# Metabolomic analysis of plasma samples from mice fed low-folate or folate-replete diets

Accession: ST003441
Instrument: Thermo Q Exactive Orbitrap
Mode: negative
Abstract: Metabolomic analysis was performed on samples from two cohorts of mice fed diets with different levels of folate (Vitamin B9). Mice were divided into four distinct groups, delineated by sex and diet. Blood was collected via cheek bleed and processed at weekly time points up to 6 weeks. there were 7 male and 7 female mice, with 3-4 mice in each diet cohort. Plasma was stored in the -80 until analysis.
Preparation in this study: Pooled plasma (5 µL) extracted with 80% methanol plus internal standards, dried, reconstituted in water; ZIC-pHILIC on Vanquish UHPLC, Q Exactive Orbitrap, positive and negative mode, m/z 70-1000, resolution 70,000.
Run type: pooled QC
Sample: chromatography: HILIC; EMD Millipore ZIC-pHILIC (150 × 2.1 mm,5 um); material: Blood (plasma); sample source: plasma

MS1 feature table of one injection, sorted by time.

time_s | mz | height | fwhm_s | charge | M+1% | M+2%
627 | 328.879 | 1.8e4 | 41 | - | - | -
627 | 356.905 | 1.8e4 | 12 | - | - | -
627 | 496.825 | 1.8e4 | 30 | - | - | -
627 | 153.067 | 1.6e4 | 20 | - | - | -
627 | 396.837 | 1.5e4 | 28 | - | - | -
628 | 125.900 | 1.2e5 | 24 | - | - | -
628 | 260.024 | 3.1e4 | 11 | - | - | -
628 | 135.971 | 2.1e4 | 22 | - | - | -
628 | 211.135 | 1.7e4 | 36 | - | - | -
628 | 480.822 | 1.6e4 | 29 | - | - | -
628 | 219.187 | 1.6e4 | 72 | - | - | -
628 | 116.080 | 1.5e4 | 14 | - | - | -
629 | 276.932 | 1.3e5 | 168 | - | - | -
629 | 420.856 | 4.5e4 | 95 | - | - | -
629 | 279.907 | 3.4e4 | 76 | - | - | -
629 | 360.889 | 3.1e4 | 66 | - | - | -
629 | 292.768 | 2.0e4 | 29 | - | - | -
629 | 139.077 | 1.7e4 | 76 | - | - | -
629 | 371.067 | 1.5e4 | 10 | - | - | -
629 | 400.870 | 1.5e4 | 23 | - | - | -
629 | 305.177 | 1.5e4 | 7 | - | - | -
630 | 244.906 | 6.5e4 | 98 | - | - | -
630 | 468.960 | 2.9e4 | 17 | - | - | -
630 | 83.014 | 2.3e4 | 31 | - | - | -
630 | 268.071 | 2.0e4 | 35 | - | - | -
630 | 190.931 | 1.8e4 | 22 | - | - | -
630 | 220.888 | 1.6e4 | 32 | - | - | -
630 | 297.154 | 1.5e4 | 13 | - | - | -
630 | 381.204 | 1.5e4 | 12 | - | - | -
631 | 442.963 | 1.0e5 | 13 | 1 | 19 | -
631 | 209.031 | 9.5e4 | 18 | - | - | -
631 | 390.982 | 8.3e4 | 16 | - | - | -
631 | 111.009 | 7.1e4 | 23 | - | - | -
631 | 380.864 | 6.1e4 | 91 | - | - | -
631 | 520.940 | 5.0e4 | 17 | 1 | 35 | -
631 | 436.859 | 4.3e4 | 96 | - | - | -
631 | 372.866 | 3.9e4 | 59 | - | - | -
631 | 288.950 | 2.9e4 | 42 | - | - | -
631 | 376.879 | 1.9e4 | 12 | - | - | -
631 | 327.986 | 1.7e4 | 38 | - | - | -
